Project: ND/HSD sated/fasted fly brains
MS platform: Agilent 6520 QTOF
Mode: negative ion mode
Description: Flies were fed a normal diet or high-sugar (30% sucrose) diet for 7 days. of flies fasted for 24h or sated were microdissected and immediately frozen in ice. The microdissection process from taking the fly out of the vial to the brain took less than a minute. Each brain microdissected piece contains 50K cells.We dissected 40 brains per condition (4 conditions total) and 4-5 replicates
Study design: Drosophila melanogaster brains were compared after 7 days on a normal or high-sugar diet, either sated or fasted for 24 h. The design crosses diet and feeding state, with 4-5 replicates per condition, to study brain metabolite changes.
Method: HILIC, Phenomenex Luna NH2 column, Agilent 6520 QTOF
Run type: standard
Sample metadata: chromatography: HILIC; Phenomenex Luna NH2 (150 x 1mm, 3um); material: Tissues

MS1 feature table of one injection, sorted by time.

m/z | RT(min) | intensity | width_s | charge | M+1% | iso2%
434.974 | 31.85 | 7.1e2 | 20 | - | - | -
314.899 | 31.86 | 6.7e2 | 11 | - | - | -
311.908 | 31.88 | 7.7e2 | 17 | - | - | -
209.067 | 31.88 | 6.1e2 | 18 | - | - | -
517.852 | 31.90 | 9.5e2 | 42 | - | - | -
656.796 | 31.90 | 8.2e2 | 23 | - | - | -
612.784 | 31.90 | 6.8e2 | 18 | - | - | -
706.992 | 31.90 | 5.5e2 | 83 | - | - | -
1030.014 | 31.91 | 1.0e3 | 8 | - | - | -
415.874 | 31.93 | 8.4e2 | 46 | - | - | -
416.875 | 31.93 | 7.1e2 | 18 | - | - | -
580.813 | 31.96 | 7.5e2 | 52 | - | - | -
194.939 | 31.98 | 1.2e3 | 32 | - | - | -
533.810 | 31.98 | 1.0e3 | 32 | - | - | -
121.030 | 31.98 | 9.9e2 | 86 | - | - | -
235.181 | 32.00 | 8.9e2 | 25 | - | - | -
364.888 | 32.01 | 7.4e2 | 27 | - | - | -
287.913 | 32.01 | 6.7e2 | 30 | - | - | -
152.933 | 32.03 | 5.5e2 | 55 | - | - | -
171.139 | 32.05 | 1.1e3 | 94 | - | - | -
416.869 | 32.05 | 9.0e2 | 9 | - | - | -
358.878 | 32.05 | 8.2e2 | 56 | - | - | -
150.939 | 32.05 | 6.8e2 | 17 | - | - | -
311.903 | 32.05 | 6.0e2 | 17 | - | - | -
330.918 | 32.06 | 7.0e2 | 15 | - | - | -
364.892 | 32.08 | 5.7e2 | 11 | - | - | -
1031.978 | 32.08 | 5.6e2 | 46 | - | - | -
552.818 | 32.11 | 9.9e2 | 61 | - | - | -
177.041 | 32.11 | 7.9e2 | 15 | - | - | -
595.777 | 32.13 | 5.9e2 | 31 | - | - | -
399.865 | 32.13 | 5.4e2 | 17 | - | - | -
983.998 | 32.15 | 8.4e2 | 30 | - | - | -
254.906 | 32.15 | 6.9e2 | 13 | - | - | -
1042.042 | 32.15 | 5.4e2 | 66 | - | - | -
1015.986 | 32.16 | 6.9e2 | 41 | - | - | -
638.784 | 32.18 | 6.9e2 | 83 | - | - | -
380.902 | 32.18 | 6.9e2 | 12 | - | - | -
193.056 | 32.20 | 1.1e3 | 38 | - | - | -
533.812 | 32.21 | 8.2e2 | 44 | - | - | -
233.048 | 32.21 | 7.4e2 | 15 | - | - | -
727.993 | 32.21 | 5.7e2 | 14 | - | - | -
441.872 | 32.23 | 6.1e2 | 10 | - | - | -
257.924 | 32.25 | 8.8e2 | 22 | - | - | -
253.018 | 32.25 | 6.0e2 | 5 | - | - | -
612.784 | 32.25 | 5.9e2 | 25 | - | - | -
141.014 | 32.25 | 5.5e2 | 9 | - | - | -
594.781 | 32.26 | 7.7e2 | 4 | - | - | -
294.890 | 32.28 | 8.9e2 | 25 | - | - | -
150.934 | 32.28 | 8.3e2 | 12 | - | - | -
314.906 | 32.28 | 7.0e2 | 14 | - | - | -
194.936 | 32.30 | 1.1e3 | 9 | - | - | -
434.970 | 32.30 | 7.1e2 | 32 | - | - | -
192.903 | 32.31 | 1.1e3 | 34 | - | - | -
199.168 | 32.31 | 5.6e2 | 20 | - | - | -
227.203 | 32.33 | 7.0e2 | 29 | - | - | -
214.913 | 32.35 | 7.0e2 | 45 | - | - | -
115.076 | 32.35 | 6.8e2 | 7 | - | - | -
594.772 | 32.35 | 6.7e2 | 13 | - | - | -
499.844 | 32.35 | 6.4e2 | 41 | - | - | -
285.047 | 32.38 | 1.0e3 | 32 | - | - | -
691.975 | 32.38 | 1.0e3 | 90 | - | - | -
253.021 | 32.38 | 7.1e2 | 18 | - | - | -
209.934 | 32.38 | 5.8e2 | 4 | - | - | -
287.911 | 32.40 | 8.1e2 | 24 | - | - | -
579.819 | 32.40 | 7.5e2 | 20 | - | - | -
354.854 | 32.40 | 6.5e2 | 21 | - | - | -
399.866 | 32.40 | 5.6e2 | 30 | - | - | -
440.872 | 32.41 | 1.4e3 | 77 | - | - | -
177.040 | 32.41 | 8.0e2 | 9 | - | - | -
727.993 | 32.41 | 6.9e2 | 27 | - | - | -
141.016 | 32.41 | 5.6e2 | 27 | - | - | -
415.878 | 32.43 | 8.8e2 | 5 | - | - | -
212.914 | 32.43 | 6.9e2 | 58 | - | - | -
435.086 | 32.43 | 6.7e2 | 18 | - | - | -
205.160 | 32.45 | 6.2e2 | 71 | - | - | -
477.836 | 32.46 | 6.7e2 | 25 | - | - | -
656.791 | 32.46 | 6.7e2 | 46 | - | - | -
176.929 | 32.46 | 6.3e2 | 56 | - | - | -
441.872 | 32.48 | 5.8e2 | 7 | - | - | -
98.953 | 32.50 | 6.5e2 | 20 | - | - | -
253.016 | 32.50 | 5.5e2 | 7 | - | - | -
234.923 | 32.51 | 1.2e3 | 54 | - | - | -
458.829 | 32.51 | 1.0e3 | 12 | - | - | -
318.888 | 32.53 | 9.5e2 | 97 | - | - | -
247.048 | 32.53 | 8.5e2 | 43 | - | - | -
1031.975 | 32.55 | 5.6e2 | 14 | - | - | -
1015.986 | 32.56 | 8.9e2 | 48 | - | - | -
257.925 | 32.58 | 1.0e3 | 84 | - | - | -
311.906 | 32.58 | 6.0e2 | 29 | - | - | -
156.948 | 32.60 | 9.7e2 | 8 | - | - | -
196.910 | 32.60 | 5.7e2 | 7 | - | - | -
519.845 | 32.61 | 7.6e2 | 5 | - | - | -
199.171 | 32.61 | 7.0e2 | 32 | - | - | -
380.907 | 32.65 | 6.7e2 | 11 | - | - | -
274.880 | 32.66 | 1.2e3 | 65 | - | - | -
235.182 | 32.68 | 8.9e2 | 28 | - | - | -
455.838 | 32.68 | 7.4e2 | 34 | - | - | -
517.855 | 32.68 | 7.3e2 | 10 | - | - | -
283.264 | 32.70 | 1.1e3 | 78 | - | - | -
430.835 | 32.70 | 7.4e2 | 45 | - | - | -
499.845 | 32.70 | 7.0e2 | 14 | - | - | -
356.994 | 32.73 | 1.1e3 | 21 | - | - | -
247.048 | 32.73 | 7.6e2 | 6 | - | - | -
120.038 | 32.73 | 6.6e2 | 31 | - | - | -
519.850 | 32.73 | 6.3e2 | 8 | - | - | -
265.148 | 32.75 | 1.2e3 | 117 | - | - | -
253.019 | 32.75 | 7.3e2 | 7 | - | - | -
287.911 | 32.75 | 6.0e2 | 45 | - | - | -
138.938 | 32.75 | 5.9e2 | 13 | - | - | -
501.840 | 32.75 | 5.4e2 | 9 | - | - | -
177.036 | 32.80 | 7.2e2 | 11 | - | - | -
193.054 | 32.81 | 8.8e2 | 32 | - | - | -
415.871 | 32.85 | 7.0e2 | 25 | - | - | -
227.200 | 32.85 | 6.6e2 | 30 | - | - | -
132.937 | 32.86 | 1.2e3 | 52 | - | - | -
294.890 | 32.86 | 7.6e2 | 23 | - | - | -
983.995 | 32.90 | 9.0e2 | 36 | - | - | -
193.057 | 32.90 | 6.3e2 | 7 | - | - | -
434.974 | 32.90 | 5.9e2 | 19 | - | - | -
435.081 | 32.91 | 9.3e2 | 12 | - | - | -
455.833 | 32.93 | 9.1e2 | 15 | - | - | -
458.828 | 32.93 | 8.9e2 | 34 | - | - | -
177.043 | 32.93 | 8.8e2 | 8 | - | - | -
174.060 | 32.93 | 7.0e2 | 35 | - | - | -
193.054 | 32.95 | 1.0e3 | 46 | - | - | -
517.849 | 32.95 | 6.8e2 | 12 | - | - | -
285.046 | 32.96 | 1.0e3 | 12 | - | - | -
417.072 | 32.96 | 6.6e2 | 10 | - | - | -
156.946 | 32.98 | 1.3e3 | 60 | - | - | -
370.867 | 32.98 | 1.1e3 | 72 | - | - | -
209.068 | 32.98 | 6.0e2 | 51 | - | - | -
439.878 | 33.00 | 7.0e2 | 8 | - | - | -
233.044 | 33.03 | 8.2e2 | 17 | - | - | -
416.871 | 33.03 | 7.0e2 | 45 | - | - | -
209.934 | 33.03 | 6.2e2 | 7 | - | - | -
457.834 | 33.05 | 1.0e3 | 15 | - | - | -
552.817 | 33.05 | 9.0e2 | 138 | - | - | -
374.853 | 33.05 | 6.4e2 | 29 | - | - | -
209.065 | 33.05 | 5.4e2 | 11 | - | - | -
94.981 | 33.06 | 8.5e2 | 9 | - | - | -
249.022 | 33.06 | 8.0e2 | 9 | - | - | -
358.878 | 33.06 | 7.6e2 | 37 | - | - | -
580.816 | 33.06 | 7.3e2 | 16 | - | - | -
120.038 | 33.06 | 6.8e2 | 24 | - | - | -
330.916 | 33.06 | 6.4e2 | 26 | - | - | -
434.970 | 33.10 | 6.1e2 | 66 | - | - | -
177.042 | 33.13 | 8.8e2 | 20 | - | - | -
235.181 | 33.13 | 7.9e2 | 28 | - | - | -
311.905 | 33.13 | 7.6e2 | 23 | - | - | -
415.878 | 33.13 | 6.0e2 | 12 | - | - | -
577.820 | 33.15 | 5.9e2 | 83 | - | - | -
312.906 | 33.18 | 1.3e3 | 82 | - | - | -
455.839 | 33.18 | 6.4e2 | 7 | - | - | -
214.912 | 33.20 | 6.8e2 | 40 | - | - | -
517.848 | 33.23 | 8.0e2 | 13 | - | - | -
171.135 | 33.23 | 7.0e2 | 6 | - | - | -
1002.923 | 33.25 | 1.4e3 | 64 | - | - | -
114.926 | 33.25 | 6.2e2 | 39 | - | - | -
706.997 | 33.26 | 5.9e2 | 12 | - | - | -
352.855 | 33.28 | 1.2e3 | 12 | - | - | -
519.848 | 33.28 | 6.1e2 | 58 | - | - | -
984.000 | 33.30 | 8.7e2 | 15 | - | - | -
1015.978 | 33.30 | 7.2e2 | 9 | - | - | -
458.834 | 33.31 | 7.3e2 | 23 | - | - | -
413.873 | 33.31 | 6.8e2 | 6 | - | - | -
293.178 | 33.33 | 5.8e2 | 17 | - | - | -
1030.025 | 33.35 | 6.5e2 | 10 | - | - | -
214.914 | 33.35 | 6.4e2 | 9 | - | - | -
352.859 | 33.36 | 1.3e3 | 28 | - | - | -
1015.986 | 33.36 | 7.3e2 | 25 | - | - | -
196.902 | 33.36 | 5.7e2 | 31 | - | - | -
1030.013 | 33.38 | 1.1e3 | 21 | - | - | -
364.888 | 33.38 | 5.6e2 | 21 | - | - | -
380.904 | 33.40 | 8.3e2 | 69 | - | - | -
274.882 | 33.41 | 8.5e2 | 24 | - | - | -
477.841 | 33.41 | 8.2e2 | 22 | - | - | -
186.973 | 33.43 | 8.1e2 | 40 | - | - | -
171.139 | 33.45 | 8.7e2 | 21 | - | - | -
314.902 | 33.45 | 7.9e2 | 31 | - | - | -
150.938 | 33.46 | 7.2e2 | 12 | - | - | -
533.810 | 33.46 | 6.7e2 | 38 | - | - | -
143.107 | 33.48 | 1.4e3 | 32 | - | - | -
274.878 | 33.48 | 8.7e2 | 13 | - | - | -
212.074 | 33.48 | 6.2e2 | 13 | - | - | -
455.832 | 33.50 | 8.1e2 | 30 | - | - | -
212.911 | 33.50 | 6.4e2 | 13 | - | - | -
417.069 | 33.51 | 6.0e2 | 16 | - | - | -
435.084 | 33.55 | 1.0e3 | 28 | - | - | -
285.048 | 33.58 | 1.2e3 | 46 | - | - | -
260.921 | 33.58 | 5.6e2 | 19 | - | - | -
356.994 | 33.61 | 8.6e2 | 108 | - | - | -
293.890 | 33.61 | 8.0e2 | 61 | - | - | -
227.200 | 33.61 | 7.4e2 | 12 | - | - | -
208.068 | 33.63 | 1.4e3 | 6 | - | - | -
285.097 | 33.63 | 1.1e3 | 13 | - | - | -
283.262 | 33.63 | 8.7e2 | 16 | - | - | -
59.014 | 33.63 | 5.9e2 | 8 | - | - | -
186.970 | 33.63 | 5.7e2 | 12 | - | - | -
194.939 | 33.65 | 1.4e3 | 77 | - | - | -
517.850 | 33.65 | 7.0e2 | 15 | - | - | -
